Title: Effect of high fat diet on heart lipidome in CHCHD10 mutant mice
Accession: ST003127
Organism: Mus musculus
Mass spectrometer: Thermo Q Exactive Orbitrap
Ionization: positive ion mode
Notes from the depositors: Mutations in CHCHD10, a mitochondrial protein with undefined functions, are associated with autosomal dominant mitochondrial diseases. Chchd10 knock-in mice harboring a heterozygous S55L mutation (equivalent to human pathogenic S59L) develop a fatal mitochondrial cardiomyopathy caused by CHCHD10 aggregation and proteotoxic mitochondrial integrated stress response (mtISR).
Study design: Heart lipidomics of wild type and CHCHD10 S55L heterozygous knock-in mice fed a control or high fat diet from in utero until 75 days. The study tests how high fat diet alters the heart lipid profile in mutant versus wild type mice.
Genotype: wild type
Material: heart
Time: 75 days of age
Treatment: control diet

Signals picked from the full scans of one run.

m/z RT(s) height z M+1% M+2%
369.3507 7 3.1e5 - - -
689.0642 107 7.2e5 1 19 8
630.0703 107 3.8e5 1 19 31
705.0294 107 3.4e5 - - -
667.0819 109 2.8e6 1 23 8
560.0781 109 1.0e6 1 18 -
608.0877 109 5.6e5 1 20 88
562.0948 109 2.7e5 - - -
588.1093 110 3.6e6 1 22 5
343.2334 110 2.0e6 1 18 -
489.1137 110 1.7e6 1 19 -
276.1912 110 1.1e6 - - -
786.1628 110 8.7e5 1 38 11
487.1157 110 6.2e5 - - -
664.1150 110 5.5e5 1 17 -
730.1651 110 5.4e5 1 26 -
688.1549 110 4.6e5 1 27 -
427.0429 110 2.9e5 - - -
807.4340 110 2.9e5 - - -
696.1139 111 5.1e6 - - -
695.1319 111 5.1e6 - - -
308.0903 111 3.0e6 - - -
399.1437 111 3.0e6 - - -
301.1516 111 1.2e6 - - -
717.1136 111 1.2e6 - - -
369.2489 111 8.6e5 1 19 -
305.0464 111 7.6e5 - - -
718.0955 111 6.5e5 - - -
338.0299 111 4.1e5 - - -
542.0674 111 3.8e5 - - -
538.1280 111 3.1e5 - - -
385.1280 111 3.1e5 - - -
349.0541 112 4.1e6 1 10 -
262.1279 112 3.3e6 - - -
369.2124 112 8.2e5 - - -
282.1189 112 6.6e5 - - -
733.0848 112 6.0e5 - - -
261.1438 112 5.6e5 - - -
364.0640 112 5.1e5 - - -
527.1575 112 4.9e5 - - -
522.2020 112 4.7e5 - - -
755.0672 112 3.3e5 - - -
280.0913 113 4.0e6 - - -
284.1364 113 1.0e6 - - -
409.2706 113 5.2e5 - - -
429.9895 113 4.7e5 - - -
411.2956 113 3.1e5 - - -
408.0071 115 3.5e6 - - -
423.9810 115 2.7e6 1 11 14
449.1163 115 1.5e6 - - -
359.1027 115 1.3e6 1 16 -
371.0357 115 1.2e6 - - -
392.0331 115 1.0e6 - - -
445.9631 115 1.0e6 - - -
286.1044 115 8.7e5 - - -
408.9914 115 7.5e5 - - -
265.1111 115 7.2e5 - - -
461.9368 115 5.4e5 - - -
424.9651 115 5.3e5 - - -
395.1683 115 4.4e5 - - -
332.1628 115 3.9e5 - - -
270.0635 115 3.3e5 - - -
261.1261 115 3.2e5 - - -
387.0094 116 1.8e6 1 9 -
323.2169 116 1.4e6 - - -
459.0357 116 1.2e6 - - -
443.0617 116 1.2e6 - - -
401.1132 116 1.1e6 1 19 -
265.2115 116 9.6e5 - - -
274.8726 116 6.5e5 - - -
259.8918 116 4.2e5 - - -
343.8527 116 4.0e5 - - -
290.8464 116 3.3e5 - - -
326.0300 116 2.9e5 - - -
267.1098 117 3.5e6 1 13 -
332.2535 117 2.9e6 1 14 -
285.1274 117 1.5e6 - - -
390.2588 117 1.2e6 1 19 -
369.9840 117 1.1e6 - - -
422.8618 117 1.1e6 - - -
354.9841 117 1.1e6 - - -
365.2273 117 1.0e6 - - -
285.8944 117 1.0e6 - - -
533.0220 117 9.4e5 - - -
406.8879 117 9.2e5 - - -
385.9578 117 9.0e5 - - -
570.9776 117 8.9e5 - - -
269.9204 117 8.7e5 - - -
448.0977 117 8.5e5 - - -
397.0587 117 7.7e5 - - -
353.8815 117 7.6e5 - - -
548.9957 117 7.5e5 - - -
275.8657 117 7.0e5 - - -
370.9579 117 6.7e5 - - -
516.9798 117 6.7e5 - - -
586.9514 117 6.6e5 - - -
587.8293 117 6.6e5 - - -
658.0362 117 6.6e5 - - -
424.8589 117 6.5e5 - - -
337.9078 117 6.5e5 - - -
432.8908 117 6.2e5 - - -
354.0100 117 6.1e5 - - -
408.9232 117 6.1e5 - - -
392.9493 117 5.9e5 - - -
339.0104 117 5.9e5 - - -
439.0692 117 5.7e5 - - -
365.1047 117 5.4e5 - - -
251.1360 117 5.3e5 - - -
416.9167 117 5.3e5 - - -
381.0782 117 5.2e5 - - -
464.0717 117 5.2e5 - - -
571.8557 117 5.1e5 - - -
555.0038 117 4.4e5 - - -
408.8849 117 4.4e5 - - -
440.8328 117 4.3e5 - - -
330.0722 117 4.2e5 - - -
307.2219 117 3.9e5 - - -
354.9941 117 3.8e5 - - -
680.0170 117 3.4e5 - - -
261.9273 117 2.9e5 - - -
407.2379 117 2.8e5 - - -
424.8976 117 2.7e5 - - -
511.8999 118 4.7e6 1 9 32
332.9555 118 3.5e6 - - -
495.9259 118 3.2e6 - - -
473.9441 118 3.0e6 - - -
527.8739 118 2.3e6 1 4 48
457.9701 118 2.1e6 - - -
636.9142 118 2.1e6 - - -
317.0285 118 2.0e6 - - -
489.9179 118 1.9e6 - - -
658.8962 118 1.8e6 - - -
674.8702 118 1.5e6 - - -
310.9736 118 1.5e6 - - -
333.0023 118 1.3e6 - - -
442.0428 118 1.3e6 - - -
620.9406 118 1.2e6 - - -
389.1786 118 1.1e6 - - -
479.9988 118 9.9e5 - - -
479.9520 118 9.4e5 - - -
346.0462 118 9.4e5 - - -
464.0251 118 8.7e5 - - -
676.8671 118 8.6e5 - - -
642.9224 118 8.3e5 - - -
745.9543 118 8.0e5 - - -
636.0543 118 7.7e5 - - -
497.9225 118 7.7e5 - - -
821.8657 118 7.5e5 - - -
837.8408 118 7.3e5 - - -
582.9850 118 7.0e5 - - -
783.9097 118 6.5e5 - - -
690.8440 118 6.4e5 - - -
585.8324 118 6.3e5 - - -
532.9544 118 5.9e5 - - -
660.8932 118 5.8e5 - - -
495.0661 118 5.8e5 - - -
370.9681 118 5.6e5 - - -
805.8912 118 5.6e5 - - -
294.9998 118 5.6e5 - - -
605.0131 118 5.5e5 - - -
620.0806 118 5.4e5 - - -
946.8800 118 5.4e5 - - -
316.9816 118 5.4e5 - - -
301.0547 118 5.0e5 - - -
438.8355 118 4.9e5 - - -
674.0099 118 4.8e5 - - -
823.8632 118 4.8e5 - - -
334.9519 118 4.5e5 - - -
416.1967 118 4.4e5 - - -
432.1708 118 4.4e5 - - -
767.9370 118 4.3e5 - - -
695.9917 118 4.2e5 - - -
386.9418 118 4.2e5 - - -
761.0679 118 4.1e5 - - -
910.9214 118 4.0e5 - - -
549.9796 118 3.9e5 - - -
642.9681 118 3.8e5 - - -
622.9373 118 3.4e5 - - -
854.9959 118 3.4e5 - - -
332.0281 118 3.4e5 - - -
601.8060 118 3.3e5 - - -
626.9949 118 3.3e5 - - -
534.0057 118 3.2e5 - - -
422.1385 118 3.2e5 - - -
301.1013 118 3.2e5 - - -
344.9991 118 3.1e5 - - -
368.8983 118 2.9e5 - - -
620.9875 118 2.9e5 - - -
459.9670 118 2.9e5 - - -
288.0741 118 2.9e5 - - -
595.8607 118 2.7e5 - - -
930.9064 118 2.6e5 - - -
948.8772 118 2.6e5 - - -
414.0061 119 5.6e6 1 7 21
435.9881 119 5.0e6 1 8 18
451.9620 119 4.9e6 1 10 29
523.0471 119 4.6e6 1 9 19
398.0323 119 3.9e6 1 9 16
251.0360 119 3.7e6 - - -
501.0650 119 3.1e6 1 9 17
